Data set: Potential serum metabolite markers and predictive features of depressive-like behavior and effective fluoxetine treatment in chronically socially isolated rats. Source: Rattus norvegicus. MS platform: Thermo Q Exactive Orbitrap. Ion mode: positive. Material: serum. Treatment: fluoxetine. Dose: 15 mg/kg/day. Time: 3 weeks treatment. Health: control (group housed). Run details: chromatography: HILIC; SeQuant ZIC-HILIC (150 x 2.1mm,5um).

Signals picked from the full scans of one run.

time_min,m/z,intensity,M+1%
14.80,212.1389,6.6e4,-
14.80,783.5691,2.3e4,-
14.80,113.9633,2.1e4,-
14.85,260.1598,2.8e5,11
14.85,266.1856,1.1e5,-
14.85,83.0803,4.6e4,-
14.85,248.9825,2.4e4,-
14.85,192.1016,2.3e4,-
14.85,83.0755,2.2e4,-
14.85,108.0571,2.1e4,-
14.85,221.0916,2.0e4,-
14.90,158.1285,1.3e5,-
14.90,203.1598,8.8e4,-
14.90,229.0790,7.0e4,-
14.90,75.0553,2.6e4,-
14.96,130.1588,4.7e5,-
14.96,884.7047,1.2e5,-
14.96,884.4531,7.2e4,137
14.96,124.0410,5.3e4,-
14.96,205.1541,3.1e4,-
14.96,834.8846,2.1e4,-
14.96,113.0537,2.1e4,-
14.96,134.0597,2.1e4,-
15.01,94.0449,1.5e5,-
15.01,217.1541,1.4e5,-
15.01,146.1172,2.6e4,-
15.07,393.2965,6.2e4,-
15.07,259.1392,3.5e4,-
15.07,177.9959,2.1e4,-
15.12,197.1030,6.3e5,8
15.12,144.9819,5.8e5,-
15.12,123.0401,4.8e5,5
15.12,219.0848,2.1e5,-
15.12,211.1186,1.1e5,-
15.12,206.0770,1.0e5,-
15.12,206.1139,9.0e4,-
15.12,110.0711,8.6e4,-
15.12,271.1031,6.2e4,-
15.12,141.0506,4.5e4,-
15.12,106.0860,2.3e4,-
15.12,211.0673,2.2e4,-
15.18,165.0506,9.1e5,4
15.18,192.0614,6.5e5,9
15.18,276.1547,4.0e5,-
15.18,164.0665,4.0e5,11
15.18,152.0357,3.5e5,9
15.18,180.0863,2.2e5,-
15.18,110.0080,1.0e5,-
15.18,170.0408,8.0e4,-
15.18,169.0455,7.3e4,-
15.18,124.0237,5.8e4,-
15.18,250.1771,5.4e4,-
15.18,228.0965,4.1e4,-
15.18,100.0721,3.3e4,-
15.18,265.0147,3.1e4,-
15.18,211.0559,3.0e4,-
15.18,95.0437,2.6e4,-
15.18,178.9904,2.6e4,-
15.18,222.0218,2.4e4,-
15.18,121.0839,2.2e4,-
15.18,406.3280,2.2e4,-
15.18,184.0564,2.1e4,-
15.18,204.1227,2.0e4,-
15.23,225.1229,5.4e5,12
15.23,219.1335,3.4e5,-
15.23,288.1183,9.3e4,-
15.23,166.0511,9.2e4,-
15.23,240.1700,8.1e4,-
15.23,112.0057,2.0e4,-
15.29,216.1450,4.1e5,-
15.29,223.0742,3.9e5,-
15.29,279.6853,2.7e5,24
15.29,317.1811,2.3e5,-
15.29,108.5761,1.4e5,-
15.29,114.5582,6.0e4,-
15.29,172.1554,5.1e4,-
15.29,188.1266,4.3e4,-
15.29,83.0804,3.9e4,-
15.29,100.0788,3.2e4,-
15.29,225.0708,2.5e4,-
15.29,226.1643,2.2e4,-
15.29,298.1862,2.0e4,-
15.34,241.0305,1.3e6,6
15.34,130.0860,9.8e5,6
15.34,196.1531,9.7e5,-
15.34,84.0806,8.3e5,-
15.34,143.1176,7.7e5,-
15.34,90.0912,7.1e5,-
15.34,245.0375,5.6e5,-
15.34,249.0446,3.3e5,-
15.34,104.0704,3.2e5,-
15.34,210.1207,3.1e5,-
15.34,285.1185,2.4e5,-
15.34,239.1384,1.7e5,-
15.34,232.1026,7.7e4,-
15.34,77.0700,3.4e4,-
15.34,284.9940,3.3e4,-
15.34,82.0651,2.3e4,-
15.40,82.0480,2.7e5,-
15.40,203.1386,2.3e5,-
15.40,223.9879,1.1e5,-
15.40,83.0518,8.6e4,-
15.40,125.0376,7.5e4,-
15.40,139.0974,3.2e4,-
15.40,202.1222,2.6e4,-
15.40,133.0629,2.4e4,-
15.40,154.0358,2.2e4,-
15.40,222.1484,2.1e4,-
15.45,168.0764,3.4e5,7
15.45,244.1286,1.1e5,-
15.45,260.1962,7.8e4,-
15.45,232.1648,4.3e4,-
15.45,303.1652,4.0e4,-
15.51,259.1394,2.5e5,-
15.51,215.1133,1.4e5,-
15.51,88.0504,4.9e4,-
15.51,100.0786,3.0e4,-
15.56,64.0158,1.0e6,-
15.56,288.2021,4.5e5,-
15.56,84.0572,4.2e5,-
15.56,79.0290,2.5e5,-
15.56,202.1546,1.3e5,-
15.56,156.1380,4.9e4,-
15.56,154.0859,2.6e4,-
15.56,413.2649,2.1e4,-
15.56,174.0814,2.1e4,-
15.62,144.9819,7.7e5,-
15.62,60.0558,4.1e5,-
15.62,246.1441,3.4e5,9
15.62,146.1649,3.3e5,-
15.62,286.1752,2.8e5,-
15.62,256.2992,1.3e5,-
15.62,196.1804,9.6e4,-
15.62,198.1233,5.8e4,-
15.62,189.0729,5.0e4,-
15.62,368.4237,2.6e4,-
15.67,304.1607,7.2e5,12
15.73,210.1208,2.2e5,-
15.73,211.1160,9.7e4,-
15.73,190.1312,7.4e4,-
15.73,172.1077,4.8e4,-
15.73,196.1051,4.7e4,-
15.73,233.0981,2.2e4,-
15.78,90.0912,6.1e5,-
15.78,84.0572,4.5e5,-
15.78,127.0120,1.2e5,-
15.78,170.1283,1.1e5,-
15.78,153.1019,5.8e4,-
15.78,171.1124,5.3e4,-
15.78,72.0443,2.1e4,-
15.84,61.0398,9.4e5,-
15.84,130.0860,6.0e5,-
15.84,226.0802,3.7e5,15
15.84,141.1131,3.6e5,-
15.84,299.1339,1.9e5,-
15.84,225.0865,1.7e5,-
15.84,205.1542,1.3e5,-
15.84,272.1596,8.1e4,-
15.84,164.9202,8.1e4,-
15.84,147.1124,8.0e4,-
15.84,140.1066,7.0e4,-
15.84,232.1285,6.4e4,-
15.84,238.1112,6.1e4,-
15.84,150.0547,5.5e4,-
15.84,232.1115,4.5e4,-
15.84,183.9648,3.8e4,-
15.84,222.0675,3.7e4,-
15.84,305.1233,3.4e4,-
15.84,388.3409,3.0e4,-
15.84,254.0934,2.8e4,-
15.84,139.1226,2.7e4,-
15.84,249.1049,2.4e4,-
15.84,128.0618,2.3e4,-
15.84,213.1593,2.1e4,-
15.84,362.1795,2.1e4,-
15.89,88.0755,9.3e5,-
15.89,204.1338,4.1e5,-
15.89,171.0896,2.8e5,-
15.89,109.0758,2.8e5,-
15.89,205.1178,2.5e5,-
15.89,125.0707,1.6e5,-
15.89,126.1023,1.4e5,-
15.89,298.1363,1.2e5,-
15.89,182.0088,3.1e4,-
15.89,152.0815,3.0e4,-
15.89,174.1121,2.6e4,-
15.89,256.1747,2.5e4,-
15.89,212.0946,2.4e4,-
15.89,127.0499,2.1e4,-
15.95,276.1545,1.4e6,10
15.95,192.0738,6.9e5,-
15.95,208.1802,1.4e5,-
15.95,144.1128,1.2e5,-
15.95,214.0557,1.0e5,-
15.95,119.1177,7.9e4,-
15.95,149.0707,2.0e4,-
16.00,238.1086,5.1e4,-
16.06,72.0807,3.7e5,-
16.06,88.0391,3.6e5,-
16.06,83.0402,6.0e4,-
16.06,137.0707,3.2e4,-
16.06,83.0721,2.9e4,-
16.06,77.0911,2.5e4,-
16.06,96.0572,2.4e4,-
16.06,582.7926,2.1e4,-
16.11,157.0734,1.6e6,8
16.11,156.0706,1.1e6,-
16.11,110.0673,3.2e5,-
16.11,60.0445,2.6e5,-
16.11,110.0749,2.5e5,-
16.11,224.0510,1.2e5,-
16.11,83.0552,8.3e4,-
16.11,159.1126,6.8e4,-
16.11,83.0758,3.1e4,-
16.11,115.0944,2.5e4,-
16.11,83.0439,2.5e4,-
16.16,164.0841,1.5e6,-
16.16,164.0904,7.7e5,-
16.16,311.1449,6.4e5,12
16.16,187.0693,5.6e5,-
16.16,111.0550,4.9e5,-
16.16,111.0680,4.5e5,-
16.16,117.0755,4.1e5,-
16.16,112.0866,3.6e5,-
16.16,82.0518,2.7e5,-
16.16,333.1268,2.4e5,-
16.16,218.1491,2.4e5,-
16.16,117.0818,2.0e5,-
16.16,138.0658,1.8e5,-
16.16,320.1560,1.7e5,-
16.16,139.0498,1.6e5,-
16.16,167.0916,1.4e5,-
16.16,256.0005,1.3e5,-
16.16,69.0447,1.3e5,-
16.16,365.0644,1.2e5,-
16.16,107.0602,9.2e4,-
16.16,157.0967,8.6e4,-
16.16,134.0708,8.4e4,-
16.16,120.0945,7.8e4,-
16.16,102.0709,7.0e4,-
16.16,194.0321,5.1e4,-
16.16,83.0802,4.9e4,-
16.16,139.0862,4.9e4,-
16.16,520.1331,4.8e4,-
16.16,121.0392,4.3e4,-
16.16,179.0551,3.4e4,-
16.16,221.0915,3.3e4,-
16.16,270.0162,2.9e4,-
16.16,121.0839,2.1e4,-
16.16,105.0444,2.0e4,-
16.22,84.0572,5.8e5,-
16.22,156.0715,5.6e5,-
16.22,70.0651,1.9e5,-
16.22,289.1497,1.2e5,-
16.22,342.1381,8.3e4,-
16.22,377.0909,5.7e4,-
16.22,136.0866,4.5e4,-
16.22,387.0456,3.8e4,-
16.22,230.2109,3.6e4,-
16.22,542.1153,3.1e4,-
16.22,354.9309,2.1e4,-
16.27,200.0401,4.9e5,-
16.27,262.1390,1.5e5,-
16.27,296.1152,8.8e4,-
16.27,391.2831,4.3e4,-
16.27,200.9961,2.5e4,-
16.27,150.0911,2.3e4,-
16.33,144.1016,3.6e5,-
16.33,260.1710,9.7e4,-
16.33,128.0618,2.3e4,-
16.38,84.0806,8.5e5,-
16.38,116.1068,1.5e5,-
16.38,253.1287,5.0e4,-
16.44,72.0807,3.7e5,8
16.44,223.1435,9.9e4,-
16.44,318.2013,7.4e4,-
16.44,73.0623,6.4e4,-
16.44,100.0720,4.4e4,-
16.44,196.1256,3.2e4,-
16.44,108.0570,3.0e4,-
16.44,142.1165,2.6e4,-
16.49,523.3410,1.0e6,-
16.49,70.0650,9.5e5,3
16.49,184.1235,8.8e5,-
16.49,114.1024,7.1e5,-
16.49,359.2378,6.3e5,-
16.49,157.1082,4.3e5,-
16.49,371.2115,3.5e5,18
16.49,697.4515,3.3e5,-
16.49,131.1289,3.0e5,-
16.49,184.1292,2.8e5,-
16.49,112.0867,2.3e5,-
16.49,122.0841,2.1e5,-
16.49,138.1051,2.1e5,-
16.49,167.1038,1.9e5,-
16.49,179.0894,1.6e5,-
16.49,114.0548,1.5e5,-
16.49,275.0429,1.5e5,-
16.49,207.1086,1.2e5,-
16.49,292.1969,1.2e5,-
16.49,533.3490,1.2e5,-
16.49,180.0736,9.8e4,-
16.49,857.1248,9.4e4,-
16.49,74.0230,9.3e4,-
16.49,270.0640,9.1e4,-
16.49,403.1483,8.5e4,-
16.49,75.0754,5.8e4,-
16.49,167.0446,5.2e4,-
16.49,213.0743,4.8e4,-
16.49,223.1060,4.7e4,-
16.49,165.1111,4.5e4,-
16.49,140.0814,4.5e4,-
16.49,141.0655,4.3e4,-
16.49,254.0931,4.0e4,-
16.55,175.0919,2.7e5,-
16.55,83.0512,1.0e5,-
16.55,115.0864,7.5e4,-
16.55,719.4322,6.0e4,-
16.55,545.3217,5.2e4,-
16.55,381.2198,3.8e4,-
16.55,198.0040,3.5e4,-
16.55,235.0894,2.9e4,-
16.55,129.1042,2.6e4,-
16.55,127.0863,2.5e4,-
16.55,71.0127,2.2e4,-
16.60,204.1338,6.1e5,-
16.60,252.1335,2.6e5,-
16.60,274.1865,7.9e4,-
16.60,141.1017,6.2e4,-
16.60,123.0805,3.6e4,-
16.65,126.1024,7.1e5,-
16.65,153.0656,6.2e5,-
16.65,171.0895,3.0e5,-
16.65,109.0758,3.0e5,-
16.65,124.0867,2.3e5,-
16.65,125.0707,2.0e5,-
16.65,213.1203,1.5e5,-
16.65,226.1157,1.3e5,-
16.65,219.0823,1.2e5,-
16.65,128.1067,1.2e5,-
16.65,96.0678,9.5e4,-
16.65,152.0257,2.9e4,-
16.71,88.0755,1.0e6,-
16.71,60.0558,3.5e5,-
16.71,214.6465,4.3e4,-
16.71,154.0495,3.1e4,-
16.76,302.1338,1.5e6,-
16.76,221.1490,8.4e5,-
16.76,209.1279,7.0e5,-
16.76,337.1707,3.5e5,-
16.76,104.0704,3.1e5,-
16.76,178.0583,5.5e4,-
16.76,75.0553,2.9e4,-
16.82,179.1279,9.8e5,23
16.82,357.2484,5.9e5,21
16.82,227.1131,5.4e5,-
16.82,242.6413,2.8e5,26
16.82,188.1389,1.4e5,-
16.82,155.1176,1.2e5,-
16.82,240.1055,7.9e4,-
16.82,159.1124,4.9e4,-
16.82,520.5070,3.9e4,-
16.82,156.1015,3.6e4,-
16.82,226.1643,3.3e4,-
16.82,352.3197,3.2e4,-
16.87,293.2172,1.6e6,12
16.87,64.0159,9.5e5,4
16.87,169.0942,7.6e5,-
16.87,84.0572,5.8e5,-
16.87,347.1364,4.5e5,-
16.87,101.1071,4.1e5,-
16.87,247.0366,3.1e5,-
16.87,399.1431,2.8e5,-
16.87,137.1159,2.0e5,-
16.87,74.0232,1.4e5,-
16.87,496.3382,1.3e5,45
16.87,137.1010,1.3e5,-
16.87,301.2313,1.3e5,-
16.87,110.0599,1.1e5,-
16.87,315.1864,9.6e4,-
16.87,477.2685,9.3e4,-
16.87,131.1622,7.8e4,-
16.87,83.0517,7.5e4,-
16.87,85.0769,6.5e4,-
16.87,786.5958,6.4e4,-
16.87,230.2110,5.2e4,-
16.87,318.1283,5.0e4,-
16.87,222.0852,4.8e4,-
16.87,222.0675,4.5e4,-
16.87,173.1282,4.1e4,-
16.87,391.1839,3.8e4,-
16.93,191.0761,1.4e6,6
16.93,130.0900,1.0e6,-
16.93,112.0754,9.7e5,-
16.93,130.0806,8.5e5,-
16.93,74.0599,7.8e5,-
16.93,114.0659,6.4e5,6
16.93,154.1231,6.2e5,-
16.93,90.0943,4.9e5,-
16.93,147.1029,4.4e5,-
